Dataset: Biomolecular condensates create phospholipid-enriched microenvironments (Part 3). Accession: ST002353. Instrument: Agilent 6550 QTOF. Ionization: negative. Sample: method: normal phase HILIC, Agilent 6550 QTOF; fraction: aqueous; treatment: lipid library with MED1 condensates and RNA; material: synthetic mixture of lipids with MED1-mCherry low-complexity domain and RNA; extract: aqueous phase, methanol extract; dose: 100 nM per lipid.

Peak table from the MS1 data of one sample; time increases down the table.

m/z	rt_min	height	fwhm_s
708.014	9.23	9.3e3	6
275.113	9.23	9.1e3	6
352.048	9.25	2.3e4	25
520.972	9.25	1.9e4	9
892.961	9.25	1.5e4	10
390.011	9.25	1.5e4	10
546.959	9.25	1.3e4	11
426.988	9.25	1.3e4	7
738.980	9.25	1.1e4	6
505.016	9.25	1.0e4	21
339.015	9.25	1.0e4	20
521.016	9.25	1.0e4	8
443.013	9.25	9.9e3	25
461.012	9.25	9.1e3	11
757.053	9.25	8.5e3	5
402.020	9.25	8.2e3	7
369.060	9.27	3.4e4	23
304.077	9.27	1.9e4	13
191.001	9.27	1.7e4	64
413.022	9.27	1.6e4	22
890.962	9.27	1.5e4	12
332.019	9.27	9.6e3	18
453.010	9.27	9.2e3	22
173.958	9.28	3.1e4	79
326.028	9.28	1.7e4	48
358.055	9.28	1.3e4	18
379.004	9.28	1.1e4	10
254.008	9.28	8.6e3	21
237.002	9.28	8.6e3	11
224.023	9.28	8.6e3	12
154.949	9.30	3.8e4	107
338.011	9.30	1.9e4	23
216.996	9.30	1.6e4	12
306.907	9.30	1.4e4	25
218.990	9.30	1.2e4	24
320.997	9.30	1.2e4	14
269.005	9.30	1.1e4	23
349.917	9.30	1.1e4	18
258.015	9.30	9.3e3	9
416.022	9.30	9.0e3	23
281.006	9.30	8.8e3	9
296.053	9.30	8.8e3	5
481.020	9.30	8.4e3	23
383.008	9.31	3.7e4	10
350.914	9.31	3.6e4	10
260.088	9.31	3.2e4	9
337.046	9.31	2.3e4	10
157.001	9.31	2.3e4	83
290.005	9.31	2.0e4	25
620.927	9.31	1.7e4	11
352.860	9.31	1.7e4	7
281.103	9.31	1.6e4	68
335.901	9.31	1.6e4	19
396.865	9.31	1.4e4	5
598.946	9.31	1.3e4	9
195.906	9.31	1.2e4	23
399.014	9.31	1.1e4	9
300.012	9.31	1.1e4	6
367.213	9.31	1.1e4	24
139.015	9.31	9.8e3	7
304.018	9.31	9.0e3	14
215.680	9.31	8.6e3	18
531.020	9.31	8.4e3	21
475.015	9.31	8.4e3	18
493.078	9.33	3.6e4	9
145.040	9.33	3.5e4	10
387.024	9.33	3.3e4	32
430.835	9.33	2.7e4	7
348.908	9.33	2.6e4	5
247.940	9.33	2.6e4	75
258.921	9.33	2.0e4	26
474.842	9.33	1.6e4	6
252.135	9.33	1.6e4	25
238.980	9.33	1.4e4	10
289.008	9.33	1.0e4	12
381.014	9.33	1.0e4	24
431.174	9.33	9.4e3	5
462.022	9.33	9.1e3	11
524.048	9.33	9.0e3	5
162.077	9.35	3.8e4	6
275.051	9.35	3.5e4	18
273.891	9.35	3.3e4	10
304.115	9.35	3.3e4	27
419.174	9.35	2.9e4	46
176.057	9.35	2.5e4	27
287.088	9.35	2.5e4	14
253.144	9.35	2.3e4	76
199.098	9.35	2.3e4	7
467.140	9.35	2.3e4	8
497.153	9.35	2.2e4	7
201.051	9.35	2.1e4	7
116.035	9.35	2.0e4	27
345.147	9.35	2.0e4	4
332.026	9.35	1.9e4	5
295.157	9.35	1.8e4	29
333.027	9.35	1.8e4	26
321.063	9.35	1.7e4	4
247.170	9.35	1.6e4	26
353.210	9.35	1.6e4	9
231.175	9.35	1.6e4	27
153.056	9.35	1.6e4	68
173.081	9.35	1.6e4	4
260.956	9.35	1.5e4	61
215.067	9.35	1.4e4	4
423.010	9.35	1.3e4	25
324.918	9.35	1.3e4	24
393.267	9.35	1.2e4	26
251.093	9.35	1.2e4	23
206.019	9.35	1.1e4	23
277.145	9.35	1.1e4	24
227.165	9.35	1.1e4	23
437.016	9.35	1.1e4	23
185.117	9.35	1.1e4	23
201.113	9.35	1.0e4	12
41.998	9.35	9.5e3	22
139.999	9.35	9.1e3	4
325.016	9.35	8.7e3	17
495.024	9.35	8.0e3	9
247.092	9.36	2.6e4	9
210.932	9.36	2.5e4	5
508.051	9.36	1.7e4	55
326.994	9.36	1.7e4	7
452.008	9.36	1.5e4	4
376.998	9.36	1.4e4	6
307.191	9.38	2.6e4	77
320.112	9.63	2.8e4	4
620.090	9.64	3.2e4	9
523.152	9.66	3.5e4	6
575.144	9.66	3.3e4	6
361.002	9.66	3.2e4	8
61.988	9.68	3.2e4	15
242.987	9.68	2.8e4	14
138.985	9.68	2.6e4	14
207.139	9.71	2.6e4	12
253.001	9.73	3.0e4	10
256.236	9.73	2.7e4	12
234.992	9.73	2.4e4	10
252.915	9.73	2.2e4	7
157.124	9.74	2.2e4	8
211.134	9.74	2.2e4	7
132.031	9.74	2.1e4	7
171.139	9.74	2.1e4	7
116.928	9.76	3.2e4	15
123.044	9.76	3.1e4	6
269.248	9.76	3.1e4	16
351.220	9.76	2.5e4	9
127.076	9.76	2.2e4	7
236.141	9.76	2.1e4	6
170.082	9.78	3.5e4	10
379.252	9.78	3.1e4	11
141.017	9.78	2.9e4	14
232.981	9.78	2.7e4	9
333.037	9.78	2.7e4	7
252.015	9.78	2.7e4	9
154.949	9.78	2.6e4	9
94.981	9.78	2.6e4	10
190.035	9.78	2.5e4	9
405.158	9.78	2.4e4	6
342.004	9.78	2.2e4	4
320.117	9.78	2.2e4	4
247.093	9.79	3.8e4	10
174.041	9.79	3.5e4	10
391.009	9.79	3.1e4	7
284.267	9.79	2.7e4	12
241.217	9.79	2.7e4	13
156.003	9.79	2.6e4	11
294.091	9.79	2.5e4	7
341.004	9.79	2.3e4	8
185.057	9.83	2.9e4	10
144.547	9.89	3.3e4	12
391.019	9.93	2.3e4	10
636.114	9.98	2.5e4	6
649.118	10.01	2.6e4	5
358.021	10.03	2.8e4	5
274.076	10.06	2.2e4	15
365.064	10.08	3.6e4	15
390.063	10.08	3.3e4	17
384.078	10.08	3.0e4	14
157.123	10.08	2.9e4	15
284.267	10.08	2.9e4	18
190.035	10.08	2.4e4	14
199.170	10.08	2.3e4	15
141.017	10.09	2.7e4	16
612.208	10.09	2.6e4	13
170.991	10.09	1.9e4	7
465.036	10.11	3.1e4	9
116.928	10.12	3.8e4	18
61.988	10.12	3.0e4	18
293.891	10.12	2.6e4	10
320.117	10.12	2.5e4	13
132.031	10.12	2.2e4	11
174.041	10.14	3.8e4	18
379.252	10.14	3.2e4	14
256.236	10.14	2.7e4	15
94.994	10.14	2.6e4	15
289.115	10.14	2.6e4	4
127.076	10.14	2.2e4	13
303.183	10.14	2.2e4	10
316.042	10.14	1.9e4	8
277.181	10.16	3.9e4	43
